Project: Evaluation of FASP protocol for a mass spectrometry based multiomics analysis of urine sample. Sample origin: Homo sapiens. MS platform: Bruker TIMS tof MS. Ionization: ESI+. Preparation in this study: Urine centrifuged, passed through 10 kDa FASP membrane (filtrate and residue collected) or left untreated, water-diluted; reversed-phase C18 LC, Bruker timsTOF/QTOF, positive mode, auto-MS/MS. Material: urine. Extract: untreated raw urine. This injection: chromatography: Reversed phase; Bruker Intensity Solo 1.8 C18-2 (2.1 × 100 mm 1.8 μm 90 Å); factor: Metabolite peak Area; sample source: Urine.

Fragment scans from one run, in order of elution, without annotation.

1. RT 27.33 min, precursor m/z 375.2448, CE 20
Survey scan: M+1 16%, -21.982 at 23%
  picco 375.244: 100
  picco 183.979: 17
  picco 248.299: 15
  picco 71.061: 11
  picco 210.875: 11
  picco 237.993: 6
  picco 312.296: 3
  picco 134.832: 3
  picco 167.966: 3
  picco 196.871: 3
  picco 228.157: 3
  picco 234.001: 3
  picco 333.799: 3

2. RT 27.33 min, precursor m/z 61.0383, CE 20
  picco 45.574: 100
  picco 53.040: 100
  picco 57.011: 100

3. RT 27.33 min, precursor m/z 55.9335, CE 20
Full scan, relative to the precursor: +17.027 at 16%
  picco 55.934: 100

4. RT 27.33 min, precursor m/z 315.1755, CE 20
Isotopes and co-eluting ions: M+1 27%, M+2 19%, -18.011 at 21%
  picco 209.010: 100
  picco 72.089: 96
  picco 256.258: 86
  picco 73.029: 74
  picco 150.990: 65
  picco 134.960: 51
  picco 212.845: 49
  picco 174.832: 16
  picco 185.209: 16
  picco 213.940: 16

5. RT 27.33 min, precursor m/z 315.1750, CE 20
  picco 58.072: 100
  picco 195.944: 60
  picco 210.002: 53
  picco 80.050: 16
  picco 103.141: 16
  picco 248.025: 16

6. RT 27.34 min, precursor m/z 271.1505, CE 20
  picco 57.070: 100
  picco 89.077: 94
  picco 100.075: 68
  picco 111.134: 14
  picco 138.914: 14
  picco 218.799: 14
  picco 219.784: 14
  picco 260.840: 14

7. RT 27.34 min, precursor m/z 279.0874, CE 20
  picco 56.942: 100
  picco 114.977: 79
  picco 81.069: 76
  picco 138.932: 66
  picco 72.936: 54
  picco 69.070: 49
  picco 144.955: 49
  picco 134.960: 46
  picco 117.933: 43
  picco 205.012: 36
  picco 220.036: 32
  picco 47.982: 12
  picco 130.928: 12
  picco 153.951: 12

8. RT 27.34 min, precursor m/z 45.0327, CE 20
  picco 40.872: 100

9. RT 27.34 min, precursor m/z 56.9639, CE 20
  picco 58.009: 100
  picco 63.041: 100
  picco 67.924: 100
  picco 78.048: 100
  picco 91.908: 100
  picco 106.526: 100
  picco 109.624: 100
  picco 111.057: 100
  picco 131.783: 100
  picco 151.645: 100
  picco 206.913: 100
  picco 210.592: 100
  picco 237.534: 100
  picco 305.333: 100

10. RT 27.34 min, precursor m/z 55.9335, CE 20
  picco 55.933: 100

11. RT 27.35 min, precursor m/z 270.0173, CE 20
  picco 69.068: 100
  picco 131.082: 88
  picco 242.247: 81
  picco 219.996: 54
  picco 149.924: 44
  picco 107.846: 19
  picco 137.834: 19
  picco 238.029: 19

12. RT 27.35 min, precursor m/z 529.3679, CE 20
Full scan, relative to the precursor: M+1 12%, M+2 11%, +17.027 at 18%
  picco 163.076: 100
  picco 359.198: 100
  picco 221.135: 90
  picco 260.889: 69
  picco 315.182: 65
  picco 87.867: 18
  picco 100.099: 18
  picco 178.816: 18
  picco 218.876: 18
  picco 237.132: 18
  picco 249.130: 18
  picco 271.025: 18
  picco 294.079: 18
  picco 309.367: 18

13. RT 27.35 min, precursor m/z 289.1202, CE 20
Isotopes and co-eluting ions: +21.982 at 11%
  picco 285.093: 100
  picco 193.995: 32
  picco 144.040: 17
  picco 218.890: 17

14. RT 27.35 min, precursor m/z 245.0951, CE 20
  picco 41.038: 100
  picco 245.095: 98
  picco 172.988: 77
  picco 127.020: 68
  picco 167.002: 57
  picco 43.951: 16
  picco 46.974: 16
  picco 78.932: 16
  picco 112.967: 16
  picco 187.184: 16

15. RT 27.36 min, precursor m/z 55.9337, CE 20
  picco 55.934: 100
  picco 54.078: 12

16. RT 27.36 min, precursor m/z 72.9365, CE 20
  picco 55.933: 100
  picco 45.032: 66
  picco 72.936: 56
  picco 58.578: 28
  picco 59.237: 28
  picco 61.777: 28
  picco 67.299: 28
  picco 67.715: 28

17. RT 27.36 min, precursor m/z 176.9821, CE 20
  picco 45.040: 100
  picco 130.998: 95
  picco 56.942: 77
  picco 56.969: 70
  picco 95.041: 21

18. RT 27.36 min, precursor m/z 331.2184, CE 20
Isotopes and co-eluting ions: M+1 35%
  picco 55.934: 100
  picco 331.218: 96
  picco 111.115: 75
  picco 175.026: 69
  picco 72.936: 68
  picco 245.953: 64
  picco 132.901: 53
  picco 111.907: 47
  picco 148.988: 43
  picco 227.073: 43
  picco 174.031: 36
  picco 228.948: 28
  picco 209.957: 20
  picco 131.131: 12

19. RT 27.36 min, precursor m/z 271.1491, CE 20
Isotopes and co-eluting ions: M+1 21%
  picco 91.052: 100
  picco 85.029: 98
  picco 132.901: 93
  picco 53.902: 20
  picco 154.957: 20
  picco 159.002: 20
  picco 209.860: 20
  picco 239.773: 20
  picco 242.125: 20
  picco 261.079: 20

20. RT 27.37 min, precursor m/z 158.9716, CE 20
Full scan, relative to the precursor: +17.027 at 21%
  picco 56.940: 100
  picco 41.828: 26
  picco 63.689: 26
  picco 73.471: 26
  picco 157.105: 26

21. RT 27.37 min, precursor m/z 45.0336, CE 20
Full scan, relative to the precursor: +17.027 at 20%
  picco 44.980: 100

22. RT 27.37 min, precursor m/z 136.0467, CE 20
  picco 45.801: 100
  picco 47.106: 100
  picco 63.719: 100
  picco 63.812: 100
  picco 65.021: 100
  picco 67.997: 100
  picco 92.086: 100
  picco 109.730: 100
  picco 126.331: 100
  picco 132.817: 100

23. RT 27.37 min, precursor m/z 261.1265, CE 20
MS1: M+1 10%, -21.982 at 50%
  picco 261.127: 100
  picco 122.949: 76
  picco 95.085: 56
  picco 84.081: 49
  picco 41.992: 12
  picco 74.882: 12
  picco 140.937: 12
  picco 159.077: 12
  picco 225.773: 12
  picco 240.923: 12

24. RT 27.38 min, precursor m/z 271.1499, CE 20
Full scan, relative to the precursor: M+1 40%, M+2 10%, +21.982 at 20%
  picco 186.930: 100
  picco 254.240: 64
  picco 152.933: 62
  picco 228.994: 62
  picco 135.113: 54
  picco 83.025: 18
  picco 113.849: 18
  picco 164.894: 18
  picco 263.706: 18

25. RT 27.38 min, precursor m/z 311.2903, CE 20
  picco 45.033: 100
  picco 120.044: 73
  picco 97.046: 53
  picco 311.292: 53
  picco 72.017: 14
  picco 94.054: 14
  picco 279.321: 14
  picco 300.080: 14

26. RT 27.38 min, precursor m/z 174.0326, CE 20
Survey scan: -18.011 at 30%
  picco 44.990: 100
  picco 112.047: 15
  picco 138.908: 15

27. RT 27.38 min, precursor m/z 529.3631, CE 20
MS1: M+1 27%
  picco 335.158: 100
  picco 291.226: 76
  picco 366.881: 66
  picco 512.080: 55
  picco 78.896: 31
  picco 84.018: 31
  picco 181.885: 31
  picco 250.243: 31
  picco 309.110: 31
  picco 310.983: 31
  picco 312.671: 31
  picco 321.377: 31
  picco 474.409: 31
  picco 475.066: 31

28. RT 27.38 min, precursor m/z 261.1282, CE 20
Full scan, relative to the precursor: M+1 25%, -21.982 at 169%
  picco 261.125: 100
  picco 181.049: 40
  picco 69.943: 30
  picco 200.198: 28
  picco 107.949: 24
  picco 169.989: 14
  picco 72.058: 8
  picco 73.997: 8
  picco 100.943: 8
  picco 114.858: 8
  picco 123.855: 8
  picco 155.032: 8
  picco 176.186: 8
  picco 183.150: 8

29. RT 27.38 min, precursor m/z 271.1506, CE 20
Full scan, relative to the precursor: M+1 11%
  picco 53.038: 100
  picco 109.064: 88
  picco 227.177: 88
  picco 186.102: 83
  picco 255.205: 77
  picco 132.902: 38
  picco 60.062: 19
  picco 93.081: 19
  picco 158.068: 19
  picco 233.180: 19
  picco 256.084: 19
  picco 260.287: 19

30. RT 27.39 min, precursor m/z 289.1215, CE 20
  picco 61.039: 100
  picco 289.120: 73
  picco 101.874: 16
  picco 150.864: 16
  picco 162.077: 16
  picco 195.955: 16
  picco 283.058: 16
  picco 283.905: 16

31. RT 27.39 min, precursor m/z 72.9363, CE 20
  picco 55.933: 100
  picco 55.502: 35
  picco 56.842: 35
  picco 60.089: 35
  picco 60.746: 35
  picco 67.343: 35
  picco 70.143: 35

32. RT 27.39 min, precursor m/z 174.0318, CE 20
  picco 51.021: 100
  picco 168.921: 77
  picco 41.153: 26
  picco 41.633: 26
  picco 47.521: 26
  picco 61.776: 26
  picco 73.892: 26
  picco 93.456: 26
  picco 99.233: 26
  picco 100.833: 26
  picco 132.390: 26
  picco 163.784: 26

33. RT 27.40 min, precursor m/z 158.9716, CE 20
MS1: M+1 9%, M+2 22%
  picco 56.941: 100
  picco 147.032: 96
  picco 116.997: 91
  picco 57.943: 80
  picco 70.958: 57
  picco 134.952: 17
  picco 136.887: 17
  picco 138.185: 17

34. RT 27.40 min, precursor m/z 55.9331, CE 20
  picco 46.274: 100

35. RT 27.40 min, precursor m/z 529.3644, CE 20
  picco 119.047: 100
  picco 135.117: 85
  picco 73.030: 70
  picco 310.147: 69
  picco 82.941: 57
  picco 277.788: 57
  picco 292.230: 41
  picco 97.129: 17
  picco 138.093: 17
  picco 146.937: 17
  picco 166.915: 17
  picco 173.211: 17
  picco 228.917: 17
  picco 231.971: 17

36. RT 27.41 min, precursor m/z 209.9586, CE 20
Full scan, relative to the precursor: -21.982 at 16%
  picco 44.991: 100
  picco 122.026: 12
  picco 40.641: 11
  picco 46.751: 11
  picco 54.308: 11
  picco 56.291: 11
  picco 66.338: 11
  picco 69.311: 11
  picco 78.744: 11
  picco 94.542: 11
  picco 102.443: 11
  picco 116.360: 11
  picco 134.296: 11
  picco 155.496: 11

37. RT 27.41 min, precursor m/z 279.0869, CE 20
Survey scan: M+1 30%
  picco 55.933: 100
  picco 206.007: 73
  picco 45.033: 70
  picco 118.939: 65
  picco 162.942: 65
  picco 116.998: 62
  picco 135.115: 62
  picco 114.981: 56
  picco 153.952: 55
  picco 178.997: 51
  picco 201.048: 49
  picco 144.956: 46
  picco 261.101: 44
  picco 147.979: 42

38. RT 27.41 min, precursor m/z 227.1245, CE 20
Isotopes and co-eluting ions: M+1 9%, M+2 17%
  picco 45.033: 100
  picco 167.022: 33
  picco 200.019: 7
  picco 54.991: 6
  picco 80.035: 6
  picco 169.045: 6
  picco 172.153: 6
  picco 186.136: 6
  picco 224.148: 6

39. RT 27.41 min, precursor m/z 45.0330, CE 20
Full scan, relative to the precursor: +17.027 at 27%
  picco 44.251: 100

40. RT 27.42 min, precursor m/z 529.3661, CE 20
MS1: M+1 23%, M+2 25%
  picco 291.227: 100
  picco 315.177: 80
  picco 397.295: 80
  picco 194.113: 67
  picco 247.203: 65
  picco 122.063: 58
  picco 71.096: 53
  picco 42.964: 15
  picco 86.073: 15
  picco 176.186: 15
  picco 211.032: 15
  picco 233.794: 15
  picco 258.020: 15
  picco 298.755: 15

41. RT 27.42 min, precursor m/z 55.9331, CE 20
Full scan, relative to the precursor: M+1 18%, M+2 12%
  picco 55.933: 100
  picco 48.086: 29
  picco 53.755: 29

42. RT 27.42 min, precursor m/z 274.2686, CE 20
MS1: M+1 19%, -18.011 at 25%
  picco 120.952: 100
  picco 274.266: 71
  picco 156.977: 61
  picco 194.988: 55
  picco 234.937: 50
  picco 121.028: 47
  picco 202.045: 39
  picco 218.760: 15

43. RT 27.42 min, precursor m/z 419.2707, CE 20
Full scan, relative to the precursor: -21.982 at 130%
  picco 419.273: 100
  picco 311.293: 62
  picco 312.933: 20
  picco 79.037: 16
  picco 208.978: 16
  picco 261.729: 16
  picco 262.009: 16
  picco 314.965: 16
  picco 325.251: 16
  picco 333.222: 16
  picco 333.828: 16
  picco 341.754: 16
  picco 345.048: 16
  picco 348.200: 16

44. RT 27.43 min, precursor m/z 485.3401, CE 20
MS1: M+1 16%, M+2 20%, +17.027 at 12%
  picco 45.035: 100
  picco 193.122: 70
  picco 174.859: 68
  picco 145.098: 66
  picco 315.172: 62
  picco 336.795: 61
  picco 359.201: 61
  picco 165.089: 54
  picco 298.815: 52
  picco 298.867: 46
  picco 41.972: 16
  picco 42.001: 16
  picco 143.076: 16
  picco 182.861: 16

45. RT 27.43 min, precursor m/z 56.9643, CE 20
  picco 48.112: 100

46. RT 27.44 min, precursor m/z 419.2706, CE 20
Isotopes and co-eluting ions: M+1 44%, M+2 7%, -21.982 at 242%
  picco 419.269: 100
  picco 181.081: 59
  picco 300.864: 51
  picco 98.888: 11
  picco 128.834: 11
  picco 134.821: 11
  picco 177.926: 11
  picco 273.874: 11
  picco 299.886: 11
  picco 349.039: 11
  picco 355.049: 11
  picco 369.932: 11
  picco 390.048: 11
  picco 393.732: 11

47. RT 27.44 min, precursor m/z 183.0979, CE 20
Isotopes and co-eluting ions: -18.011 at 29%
  picco 100.951: 100
  picco 92.113: 25
  picco 106.955: 25
  picco 180.100: 25

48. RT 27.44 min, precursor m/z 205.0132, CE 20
  picco 124.663: 100
  picco 41.785: 90
  picco 50.824: 90
  picco 63.239: 90
  picco 68.264: 90
  picco 68.555: 90
  picco 72.063: 90
  picco 134.485: 90
  picco 165.553: 90
  picco 167.691: 90
  picco 186.634: 90

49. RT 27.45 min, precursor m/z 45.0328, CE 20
  picco 41.940: 100

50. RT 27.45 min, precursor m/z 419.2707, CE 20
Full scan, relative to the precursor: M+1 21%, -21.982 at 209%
  picco 419.273: 100
  picco 56.963: 42
  picco 45.033: 23
  picco 334.166: 20
  picco 121.149: 7
  picco 174.834: 7
  picco 184.032: 7
  picco 197.061: 7
  picco 206.260: 7
  picco 249.254: 7
  picco 272.829: 7
  picco 301.352: 7

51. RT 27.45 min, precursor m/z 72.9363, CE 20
  picco 55.934: 100
  picco 44.192: 8
  picco 46.461: 8
  picco 47.071: 8
  picco 57.336: 8

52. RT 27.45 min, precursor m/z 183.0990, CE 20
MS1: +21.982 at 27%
  picco 61.022: 100
  picco 105.129: 100
  picco 118.079: 100
  picco 131.964: 100
  picco 133.147: 100
  picco 151.949: 100
  picco 158.956: 100

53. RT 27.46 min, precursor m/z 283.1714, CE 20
  picco 45.033: 100
  picco 55.053: 61
  picco 43.054: 48
  picco 43.067: 36
  picco 71.085: 29
  picco 57.031: 28
  picco 69.069: 22
  picco 153.029: 9
  picco 52.946: 6
  picco 60.089: 6
  picco 67.477: 6
  picco 104.152: 6
  picco 104.524: 6
  picco 104.563: 6

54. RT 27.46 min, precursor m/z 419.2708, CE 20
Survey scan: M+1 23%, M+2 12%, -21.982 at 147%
  picco 419.274: 100
  picco 151.145: 89
  picco 124.989: 44
  picco 112.038: 20
  picco 179.018: 20
  picco 213.859: 20
  picco 376.729: 20

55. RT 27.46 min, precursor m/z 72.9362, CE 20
  picco 55.934: 100
  picco 55.952: 20
  picco 41.505: 7
  picco 42.013: 7
  picco 49.405: 7
  picco 60.830: 7
  picco 67.057: 7

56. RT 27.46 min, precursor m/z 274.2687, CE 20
  picco 175.001: 100
  picco 170.020: 88
  picco 232.927: 58
  picco 233.003: 48
  picco 56.056: 18
  picco 132.915: 18
  picco 175.024: 18
  picco 260.125: 18
  picco 263.298: 18

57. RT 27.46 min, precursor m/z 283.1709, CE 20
  picco 45.033: 100
  picco 125.095: 36
  picco 46.045: 33
  picco 57.069: 29
  picco 81.069: 27
  picco 69.069: 25
  picco 71.086: 25
  picco 165.921: 22
  picco 188.973: 22
  picco 54.945: 19
  picco 179.016: 19
  picco 124.119: 14
  picco 133.004: 12
  picco 196.062: 6

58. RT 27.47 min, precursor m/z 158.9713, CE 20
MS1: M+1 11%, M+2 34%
  picco 42.857: 100
  picco 55.053: 100
  picco 60.979: 100
  picco 86.225: 100
  picco 94.796: 100
  picco 149.017: 100
  picco 152.226: 100

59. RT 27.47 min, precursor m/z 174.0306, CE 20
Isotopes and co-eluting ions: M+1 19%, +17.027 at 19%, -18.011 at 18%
  picco 43.094: 100
  picco 44.452: 100
  picco 45.362: 100
  picco 62.163: 100
  picco 124.290: 100
  picco 124.925: 100
  picco 146.221: 100
  picco 153.112: 100
  picco 156.790: 100

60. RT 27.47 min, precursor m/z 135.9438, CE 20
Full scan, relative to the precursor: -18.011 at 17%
  picco 43.817: 100
  picco 50.137: 100
  picco 51.454: 100
  picco 63.961: 100
  picco 67.932: 100
  picco 94.481: 100
  picco 108.898: 100
